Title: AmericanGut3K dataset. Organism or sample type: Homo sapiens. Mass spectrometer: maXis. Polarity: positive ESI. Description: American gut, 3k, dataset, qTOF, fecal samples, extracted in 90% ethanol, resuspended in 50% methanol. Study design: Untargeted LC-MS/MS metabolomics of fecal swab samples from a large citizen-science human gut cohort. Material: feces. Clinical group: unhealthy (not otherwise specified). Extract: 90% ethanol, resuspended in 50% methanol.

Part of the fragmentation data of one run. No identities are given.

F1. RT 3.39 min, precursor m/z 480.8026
  479.252  140
  472.290  116
  265.171  82
  243.155  157
  232.131  81
  221.140  303
  210.116  129
  199.126  289
  188.104  278
  177.112  375
  175.094  122
  166.092  165
  155.096  160
  144.079  129
  134.088  128
  133.085  911
  124.080  98
  89.059  1000

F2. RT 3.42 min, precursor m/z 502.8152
  501.264  160
  494.307  84
  276.159  74
  265.165  115
  243.158  116
  232.132  76
  221.139  334
  210.117  181
  199.126  221
  188.105  183
  177.112  524
  166.090  215
  155.100  106
  144.077  156
  134.090  79
  133.085  1000
  117.091  64
  89.060  869

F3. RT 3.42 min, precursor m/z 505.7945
  283.175  73
  254.144  139
  243.150  104
  232.128  298
  221.139  324
  210.118  175
  199.122  97
  188.105  482
  177.112  520
  175.092  77
  166.090  438
  155.099  124
  144.077  494
  134.088  187
  133.085  923
  131.067  73
  124.081  122
  89.059  1000

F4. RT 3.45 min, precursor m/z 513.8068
  513.807  373
  505.797  416
  505.291  347
  503.315  147
  494.296  182
  276.156  152
  254.140  162
  232.129  314
  221.137  201
  199.124  135
  188.104  186
  177.113  390
  166.090  208
  155.099  188
  133.085  896
  124.080  269
  89.059  1000
  80.054  135

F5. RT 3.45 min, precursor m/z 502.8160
  494.805  95
  309.189  87
  283.177  110
  265.163  110
  252.168  72
  232.132  74
  221.138  290
  210.114  168
  199.128  114
  188.104  71
  177.111  517
  164.103  77
  155.097  205
  144.079  175
  133.086  644
  102.071  80
  89.059  1000
  87.046  68

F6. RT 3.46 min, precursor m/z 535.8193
  535.819  900
  527.807  477
  527.308  958
  525.331  311
  524.832  216
  519.242  166
  276.154  217
  254.141  331
  232.129  265
  221.141  183
  210.118  239
  193.048  432
  188.103  304
  177.112  516
  166.092  269
  144.076  189
  133.086  967
  89.060  1000

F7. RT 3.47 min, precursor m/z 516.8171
  265.167  55
  243.149  111
  221.137  356
  199.125  190
  193.050  98
  177.112  733
  175.097  56
  168.105  55
  155.100  278
  146.095  128
  133.086  1000
  131.069  68
  124.081  192
  111.073  68
  102.067  96
  89.059  761
  87.045  142
  80.053  114

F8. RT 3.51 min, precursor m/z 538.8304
  531.808  65
  309.192  72
  265.160  73
  243.155  106
  221.141  372
  199.125  244
  177.113  873
  175.096  84
  168.104  52
  155.100  203
  146.094  103
  133.085  754
  131.070  119
  102.067  138
  90.062  73
  89.060  1000
  87.043  51
  80.054  119

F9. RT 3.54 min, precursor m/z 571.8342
  568.850  90
  276.156  91
  265.167  104
  254.140  159
  243.151  120
  232.127  186
  221.138  207
  210.116  184
  188.102  340
  178.112  108
  177.112  561
  166.089  304
  155.099  97
  144.074  210
  134.090  89
  133.085  791
  124.082  135
  89.059  1000

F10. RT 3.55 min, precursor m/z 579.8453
  579.846  1000
  577.370  218
  572.334  181
  571.836  554
  571.332  872
  569.368  207
  568.855  383
  560.343  195
  254.143  265
  232.129  247
  221.139  234
  210.117  252
  188.103  390
  177.111  713
  166.089  218
  144.077  225
  133.085  955
  89.060  829

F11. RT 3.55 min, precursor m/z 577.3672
  577.372  208
  572.336  143
  571.833  167
  571.340  260
  569.362  225
  568.854  408
  298.170  174
  276.157  181
  265.165  157
  221.139  160
  193.049  204
  188.103  156
  177.114  385
  166.092  133
  144.077  268
  133.085  1000
  103.041  151
  89.058  342

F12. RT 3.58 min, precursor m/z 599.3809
  599.383  173
  593.843  484
  593.345  911
  591.366  372
  590.869  421
  582.843  147
  309.181  183
  254.142  233
  232.129  359
  221.142  144
  212.146  157
  177.110  589
  175.099  149
  166.090  243
  144.077  147
  133.086  1000
  131.072  170
  89.059  817

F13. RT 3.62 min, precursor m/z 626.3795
  624.378  43
  624.035  255
  623.884  53
  623.030  1000
  622.029  54
  541.007  35
  478.990  33
  265.164  32
  243.150  35
  221.139  57
  177.111  110
  155.100  44
  133.086  187
  89.060  112

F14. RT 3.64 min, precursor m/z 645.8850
  645.885  1000
  644.014  251
  643.908  208
  643.412  264
  637.870  192
  637.377  199
  635.892  65
  635.395  196
  634.891  189
  254.141  78
  243.150  71
  221.141  176
  188.102  115
  177.112  248
  166.088  57
  133.086  402
  102.068  61
  89.060  459

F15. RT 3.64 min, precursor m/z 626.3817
  624.035  250
  623.032  1000
  622.033  53
  559.023  35
  541.009  68
  476.994  34
  394.973  30
  274.932  39
  265.163  50
  248.918  34
  245.934  39
  221.137  91
  199.126  49
  177.112  118
  133.085  163
  89.059  132

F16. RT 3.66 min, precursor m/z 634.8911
  633.348  215
  626.382  149
  418.766  146
  403.200  142
  283.170  142
  265.167  153
  263.138  142
  221.142  538
  201.110  139
  199.133  156
  189.109  135
  177.108  240
  166.088  201
  134.087  260
  133.086  1000
  100.949  132
  89.061  875
  87.044  163

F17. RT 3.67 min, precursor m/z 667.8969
  667.897  1000
  665.924  405
  665.421  457
  659.878  167
  659.386  287
  658.411  73
  657.914  85
  657.415  240
  656.905  250
  254.136  84
  238.077  65
  237.078  76
  221.139  116
  193.052  109
  188.106  97
  177.112  365
  133.086  450
  89.060  237

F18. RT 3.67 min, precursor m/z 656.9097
  656.917  590
  655.358  194
  653.882  129
  635.890  152
  529.312  160
  527.298  126
  349.187  177
  309.193  141
  276.154  259
  254.143  343
  243.149  129
  221.137  385
  219.125  132
  199.126  155
  188.107  219
  177.112  317
  133.085  969
  89.060  1000

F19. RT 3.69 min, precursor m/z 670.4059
  668.403  360
  667.895  442
  659.896  101
  265.165  179
  243.149  162
  221.136  299
  210.121  93
  199.126  170
  188.100  125
  177.114  503
  177.073  86
  168.104  106
  155.095  154
  134.089  133
  133.085  1000
  102.071  211
  89.060  749
  87.042  133

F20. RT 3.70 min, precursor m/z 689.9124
  689.914  1000
  687.941  394
  687.435  448
  681.402  142
  679.920  128
  679.427  202
  678.921  291
  667.015  89
  603.898  87
  306.162  95
  276.152  138
  243.156  115
  177.112  340
  155.100  107
  144.076  235
  133.085  969
  91.067  85
  89.060  416

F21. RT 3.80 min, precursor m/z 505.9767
  321.142  134
  281.100  96
  266.172  102
  254.124  134
  230.100  91
  221.138  432
  219.004  107
  211.116  91
  199.128  287
  183.104  134
  177.112  804
  168.107  89
  146.093  147
  133.085  823
  124.084  142
  111.071  223
  89.059  1000
  80.053  145

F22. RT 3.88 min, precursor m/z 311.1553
  311.152  1000
  309.218  59
  309.136  110
  304.171  61
  293.152  178
  280.110  64
  270.289  86
  264.084  114
  263.106  68
  262.103  260
  247.086  156
  241.090  114
  238.126  59
  234.076  130
  169.085  64
  166.061  68
  138.088  64
  109.045  237

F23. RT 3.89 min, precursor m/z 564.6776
  561.259  124
  543.015  127
  519.995  138
  375.129  112
  283.176  144
  221.142  326
  210.114  182
  199.124  239
  188.101  176
  177.113  562
  168.109  196
  155.102  176
  146.093  222
  133.085  1000
  124.078  196
  102.070  205
  90.063  184
  89.060  879

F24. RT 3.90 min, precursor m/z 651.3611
  651.362  1000
  649.435  65
  617.741  66
  533.249  59
  533.216  54
  447.146  54
  351.135  57
  326.168  70
  309.185  72
  238.988  72
  237.087  101
  216.135  63
  215.137  75
  195.019  57
  188.100  61
  167.110  66
  162.097  61
  133.083  88

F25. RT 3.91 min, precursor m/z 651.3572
  651.361  1000
  648.393  89
  647.868  76
  615.877  71
  593.794  80
  450.485  69
  377.166  87
  367.129  78
  325.180  67
  307.851  69
  297.083  61
  264.096  80
  255.134  80
  209.111  67
  181.062  71
  173.133  74
  131.073  67
  85.070  78

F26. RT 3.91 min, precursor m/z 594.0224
  592.320  155
  591.815  166
  591.323  221
  591.239  183
  558.338  145
  375.214  145
  248.797  148
  221.140  197
  211.143  193
  200.126  159
  199.124  152
  188.104  338
  177.115  666
  155.100  252
  133.085  772
  124.080  203
  102.069  328
  89.059  1000

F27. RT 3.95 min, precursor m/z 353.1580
  351.231  817
  351.142  1000
  331.027  500
  313.136  417
  307.250  450
  301.191  634
  295.140  783
  293.135  833
  286.954  450
  277.072  517
  265.935  417
  255.142  417
  249.054  550
  230.085  800
  210.984  583
  206.112  433
  135.097  550
  93.069  484

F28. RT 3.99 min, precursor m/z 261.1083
  261.112  1000
  251.046  70
  249.111  87
  244.179  54
  228.094  59
  226.881  70
  215.993  70
  199.170  54
  195.029  85
  145.047  51
  121.102  62
  105.031  51

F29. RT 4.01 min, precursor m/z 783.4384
  783.441  1000
  779.488  114
  741.464  82
  727.290  77
  656.741  74
  606.213  79
  569.221  79
  548.161  87
  516.313  77
  478.567  79
  447.350  77
  435.324  84
  365.095  74
  348.209  87
  317.168  79
  310.125  72
  158.095  74
  89.060  84

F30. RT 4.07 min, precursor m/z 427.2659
  427.269  862
  425.317  132
  425.279  147
  425.176  1000
  369.133  78
  367.175  90
  365.159  262
  305.137  177
  265.906  88
  251.137  75
  232.159  75
  207.174  85
  193.053  75
  186.055  83
  175.134  255
  139.061  90
  117.090  235
  99.082  83

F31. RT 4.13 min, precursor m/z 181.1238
  181.121  1000
  176.979  88
  160.077  135
  152.986  88
  151.018  98
  145.103  122
  135.116  81
  121.097  68
  119.085  64
  113.963  112
  90.949  54

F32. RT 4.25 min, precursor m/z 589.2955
  589.301  1000
  586.323  141
  466.230  889
  465.223  428
  464.218  691
  421.236  216
  406.209  117
  392.193  225
  346.192  204
  333.177  204
  300.143  108
  299.143  216
  227.108  108
  133.084  258
  133.045  111
  102.072  108
  89.058  105
  87.046  111

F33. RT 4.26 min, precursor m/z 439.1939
  439.190  1000
  437.179  422
  403.245  90
  401.304  163
  385.995  93
  379.171  385
  319.144  126
  309.108  108
  297.108  90
  239.147  102
  228.120  99
  209.024  90
  161.135  90
  137.141  111
  137.085  99
  131.085  105
  131.000  96
  80.058  90

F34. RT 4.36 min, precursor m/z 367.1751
  367.176  1000
  365.181  116
  348.216  99
  308.150  89
  307.153  232
  303.914  159
  281.144  99
  273.171  129
  248.167  96
  245.155  99
  226.153  106
  225.145  109
  195.065  86
  193.040  86
  192.137  96
  165.128  126
  149.137  142
  133.083  109

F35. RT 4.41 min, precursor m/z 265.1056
  265.104  1000
  248.131  161
  229.052  71
  226.041  47
  213.074  63
  193.221  79
  167.095  68
  154.940  55
  136.040  113
  88.046  84
  87.089  66
  80.063  95

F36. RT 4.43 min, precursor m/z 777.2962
  777.296  1000
  773.328  140
  756.319  99
  749.740  81
  741.194  76
  710.626  84
  558.003  69
  528.985  71
  519.179  91
  515.274  79
  514.198  69
  473.756  69
  430.140  99
  398.115  71
  322.160  71
  193.045  170
  133.083  76
  117.070  69

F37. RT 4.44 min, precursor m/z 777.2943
  777.293  1000
  774.338  63
  773.348  123
  750.110  60
  744.367  61
  741.935  52
  708.662  41
  656.026  60
  642.278  43
  479.256  41
  429.223  43
  419.228  44
  386.098  55
  341.060  42
  311.165  42
  298.171  43
  193.037  59
  89.060  93

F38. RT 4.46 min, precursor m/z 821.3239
  821.325  1000
  818.369  97
  817.364  108
  817.062  53
  801.343  55
  782.373  58
  693.642  69
  669.870  51
  549.445  88
  549.096  51
  514.064  56
  419.229  62
  386.099  111
  385.091  74
  265.005  56
  254.048  53
  215.029  56
  193.050  74

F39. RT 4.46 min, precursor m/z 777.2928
  777.295  1000
  715.922  123
  707.748  99
  690.875  93
  636.271  159
  627.871  84
  621.101  99
  485.263  96
  423.711  96
  415.237  123
  393.080  93
  375.017  87
  367.206  120
  324.933  90
  181.099  81
  134.092  114
  133.087  84
  131.091  135

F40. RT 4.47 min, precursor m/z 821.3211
  821.318  1000
  818.544  72
  817.373  69
  816.907  54
  771.235  47
  740.140  47
  595.818  53
  585.224  48
  570.256  47
  543.812  54
  471.754  57
  421.967  53
  387.108  50
  386.086  63
  385.089  78
  365.165  44
  360.067  48
  117.075  53

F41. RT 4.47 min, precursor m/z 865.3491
  865.348  1000
  863.373  72
  862.393  94
  861.371  89
  810.726  64
  679.123  85
  639.347  74
  538.739  68
  479.877  70
  430.136  72
  429.119  104
  385.099  94
  346.069  87
  267.206  68
  171.116  62
  149.022  74
  133.084  100
  125.099  66

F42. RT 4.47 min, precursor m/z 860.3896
  860.382  411
  844.377  95
  843.379  108
  789.936  90
  777.181  90
  629.286  83
  622.031  83
  471.332  86
  429.125  252
  386.104  83
  385.091  1000
  381.160  127
  363.142  83
  360.086  108
  297.042  183
  193.050  149
  177.113  108
  89.060  137

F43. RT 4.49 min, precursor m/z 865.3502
  865.346  1000
  862.415  58
  836.130  58
  828.970  59
  806.703  54
  778.354  54
  774.200  63
  661.276  58
  514.125  65
  474.269  59
  397.161  72
  387.106  59
  386.093  115
  385.094  100
  349.217  59
  249.012  68
  215.131  51
  161.132  56

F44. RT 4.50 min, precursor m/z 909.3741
  909.377  1000
  907.282  100
  906.441  176
  905.397  94
  856.790  65
  848.098  61
  824.472  82
  820.959  59
  816.141  72
  813.369  63
  739.979  63
  707.182  94
  459.260  70
  392.190  63
  258.145  78
  221.049  80
  188.965  57
  89.062  74

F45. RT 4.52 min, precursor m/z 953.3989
  953.394  1000
  949.474  92
  932.128  83
  891.125  77
  815.855  92
  799.027  86
  776.225  139
  730.920  80
  684.246  136
  673.008  89
  476.179  83
  443.235  83
  405.103  86
  385.091  118
  378.079  83
  288.993  77
  284.185  80
  171.086  74

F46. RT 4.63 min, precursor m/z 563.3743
  563.377  1000
  561.368  46
  561.291  66
  551.490  64
  521.312  40
  502.657  42
  444.218  44
  397.241  40
  397.084  38
  326.133  39
  245.156  52
  241.078  38
  237.140  38
  233.185  39
  180.063  67
  155.102  68
  108.089  38
  89.061  39

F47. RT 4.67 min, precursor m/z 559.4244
  559.424  246
  542.397  172
  541.393  1000
  531.803  169
  476.678  131
  421.002  128
  404.400  115
  367.266  118
  235.194  156
  233.175  316
  226.892  128
  177.110  118
  175.132  780
  148.838  118
  133.088  109
  120.876  115
  117.092  217
  99.084  115

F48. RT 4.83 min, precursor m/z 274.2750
  274.276  1000
  259.150  61
  257.271  54
  257.034  45
  256.262  189
  233.128  73
  232.141  59
  230.249  59
  197.159  78
  119.082  64
  106.080  78
  105.063  90
  96.090  66
  88.073  132

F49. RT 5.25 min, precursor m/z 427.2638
  427.262  106
  425.225  59
  425.181  33
  408.251  109
  367.225  36
  365.207  47
  287.244  53
  286.245  217
  285.241  1000
  254.247  106
  229.216  35
  216.061  44
  211.210  85
  198.048  37

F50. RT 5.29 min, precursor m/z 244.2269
  244.229  1000
  230.940  63
  226.208  37
  225.040  63
  209.873  42
  202.219  129
  201.987  44
  191.181  56
  183.185  133
  183.130  56
  142.167  89
  125.101  72
  124.086  42
  109.100  105
  97.104  112
  95.089  103
  81.069  75

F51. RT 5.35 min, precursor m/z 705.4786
  703.418  73
  536.259  46
  405.163  57
  375.284  156
  373.263  59
  372.167  86
  359.289  59
  358.280  334
  357.280  1000
  357.142  114
  355.261  62
  247.170  51
  221.144  53
  207.937  53
  195.119  46
  175.116  64
  168.115  52
  161.136  122

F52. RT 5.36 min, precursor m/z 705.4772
  703.428  48
  649.315  48
  373.271  186
  372.160  65
  371.162  65
  358.285  344
  357.279  1000
  357.145  57
  356.265  73
  355.262  319
  337.250  96
  263.215  53
  247.162  49
  245.186  57
  207.145  65
  201.174  62
  175.111  52
  124.078  48

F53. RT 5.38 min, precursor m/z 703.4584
  645.307  102
  643.322  115
  405.235  111
  385.255  108
  374.278  159
  373.273  1000
  371.159  208
  358.285  161
  357.277  502
  357.146  529
  356.264  203
  355.264  562
  345.205  173
  337.247  230
  285.189  126
  225.161  97
  169.095  122
  147.119  135

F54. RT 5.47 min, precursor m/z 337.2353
  337.233  1000
  335.219  143
  323.130  94
  305.763  85
  291.187  70
  211.034  94
  209.094  88
  198.026  70
  197.022  140
  196.149  91
  195.122  79
  193.080  73
  166.123  79
  166.046  94
  151.100  96
  125.019  76
  123.045  85
  95.050  73

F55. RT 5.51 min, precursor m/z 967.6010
  967.598  72
  900.411  40
  442.287  87
  441.280  318
  440.277  1000
  423.266  34
  422.269  133
  300.259  114
  299.257  338
  268.265  100
  266.208  43
  195.116  43
  179.081  34

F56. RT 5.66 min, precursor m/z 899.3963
  899.390  1000
  897.406  573
  896.404  172
  895.408  149
  840.366  96
  839.363  212
  812.982  93
  779.340  114
  723.382  130
  717.360  98
  663.341  101
  657.305  98
  595.290  96
  539.269  125
  249.156  96
  213.126  93
  169.109  186
  87.044  106

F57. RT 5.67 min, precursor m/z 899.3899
  899.396  1000
  897.418  322
  887.583  78
  840.383  121
  839.369  255
  837.394  123
  837.014  82
  820.605  104
  779.370  108
  725.366  78
  599.292  160
  539.262  112
  398.238  112
  337.220  112
  219.132  91
  195.098  76
  171.113  93
  133.086  108

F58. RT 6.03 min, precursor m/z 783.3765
  783.383  1000
  781.397  866
  779.461  68
  779.407  89
  724.362  69
  723.403  88
  723.352  291
  721.378  213
  664.339  53
  604.307  53
  603.303  63
  601.334  169
  543.298  75
  483.269  109
  481.290  69
  463.267  54
  133.088  67
  131.089  79

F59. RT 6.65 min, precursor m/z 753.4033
  753.404  1000
  751.518  232
  751.423  352
  694.384  130
  693.373  325
  691.406  56
  634.363  92
  633.361  143
  631.386  68
  573.347  75
  514.324  95
  513.318  111
  454.297  67
  453.296  74
  173.136  74
  133.087  90
  103.037  48
  89.062  44

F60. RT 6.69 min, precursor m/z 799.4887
  799.489  1000
  797.543  91
  797.479  56
  797.003  52
  796.547  258
  796.466  61
  795.542  335
  795.448  47
  739.424  41
  713.381  55
  497.288  57
  357.287  39
  323.208  43
  320.186  48
  300.248  40
  242.283  45
  213.169  46
  133.084  157

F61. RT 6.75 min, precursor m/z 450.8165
  442.803  280
  442.299  473
  351.703  91
  351.197  481
  333.188  87
  309.187  87
  265.162  139
  254.140  241
  253.139  110
  195.145  95
  188.103  122
  177.113  548
  175.094  110
  166.088  187
  133.085  390
  90.063  100
  89.059  1000
  85.100  234

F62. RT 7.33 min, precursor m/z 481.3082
  481.309  977
  478.300  48
  466.716  62
  463.081  56
  403.287  48
  376.309  48
  372.818  56
  289.146  49
  284.284  90
  284.262  148
  283.264  1000
  271.229  53
  239.147  53
  203.130  53
  188.099  63
  177.111  153
  133.085  197
  89.060  158

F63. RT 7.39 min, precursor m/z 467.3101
  467.307  1000
  456.834  107
  456.307  98
  351.704  88
  351.200  162
  298.673  140
  286.703  85
  239.141  140
  233.170  113
  210.115  91
  178.136  116
  175.143  79
  144.078  140
  133.091  235
  117.090  98
  115.069  82
  89.060  162
  83.087  79

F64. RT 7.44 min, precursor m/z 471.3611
  471.355  1000
  469.323  87
  468.381  77
  464.683  77
  449.798  91
  386.069  74
  353.152  107
  349.301  87
  310.283  74
  299.228  91
  295.333  117
  257.152  107
  206.097  77
  191.168  124
  188.071  151
  169.195  87
  102.067  101
  83.083  94

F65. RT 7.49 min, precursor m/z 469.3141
  469.312  1000
  467.378  16
  451.355  20
  441.707  18
  437.919  18
  411.313  25
  404.483  17
  385.465  16
  370.206  18
  310.293  16
  287.217  18
  286.279  17
  284.264  21
  283.258  33
  232.000  16
  213.071  18
  123.119  18
  109.101  16

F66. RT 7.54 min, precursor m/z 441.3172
  441.319  1000
  438.414  29
  427.297  30
  424.471  19
  421.234  18
  396.289  25
  332.919  38
  325.780  24
  299.150  27
  264.845  18
  221.182  24
  217.159  25
  182.160  18
  181.161  23
  133.087  70
  131.110  31
  93.068  56
  83.086  33

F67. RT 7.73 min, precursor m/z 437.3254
  437.324  503
  435.365  34
  435.182  34
  422.219  45
  379.222  35
  327.215  38
  302.978  33
  281.251  33
  267.170  77
  221.133  34
  197.014  35
  179.110  50
  167.981  35
  139.149  72
  109.101  43
  98.983  1000
  89.059  42

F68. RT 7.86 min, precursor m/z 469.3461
  469.352  1000
  467.310  77
  467.212  51
  466.542  38
  466.290  67
  406.289  31
  370.194  38
  347.318  34
  311.297  48
  289.288  62
  244.093  45
  221.204  39
  196.897  52
  179.076  56
  149.130  43
  121.105  39
  117.089  32
  89.058  36

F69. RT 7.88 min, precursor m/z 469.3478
  469.350  1000
  466.546  66
  466.327  122
  455.388  55
  440.823  48
  359.125  57
  330.195  59
  311.294  127
  309.199  46
  267.273  55
  193.197  74
  151.095  46
  148.932  46
  133.081  55
  124.082  63
  121.102  53
  95.084  46
  85.098  83

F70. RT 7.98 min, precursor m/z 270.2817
  270.280  1000
  254.210  99
  149.054  44
  142.071  93
  136.060  71

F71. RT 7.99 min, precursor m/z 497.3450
  497.345  1000
  495.448  8
  495.394  9
  495.304  6
  494.576  6
  420.303  6
  335.337  6
  314.310  6
  245.184  5
  235.246  5
  229.051  10
  169.124  6
  137.132  7
  117.085  7
  95.051  8
  89.057  7
  87.044  9
  86.066  10

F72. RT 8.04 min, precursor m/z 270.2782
  270.277  1000
  264.992  60
  256.151  46
  252.272  44
  251.166  31
  229.136  54
  153.094  56
  111.115  62
  83.081  50

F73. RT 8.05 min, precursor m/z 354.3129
  349.315  384
  344.201  116
  331.302  1000
  329.289  93
  313.290  295
  312.338  130
  311.302  120
  261.208  82
  253.292  82
  149.095  123
  145.106  116
  131.090  158
  127.091  93
  125.066  79
  111.080  103
  101.043  158
  89.058  110
  77.005  202

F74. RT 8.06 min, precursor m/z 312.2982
  312.295  1000
  310.303  111
  310.104  42
  270.274  126
  242.255  54
  118.153  47
  99.043  44
  83.083  42
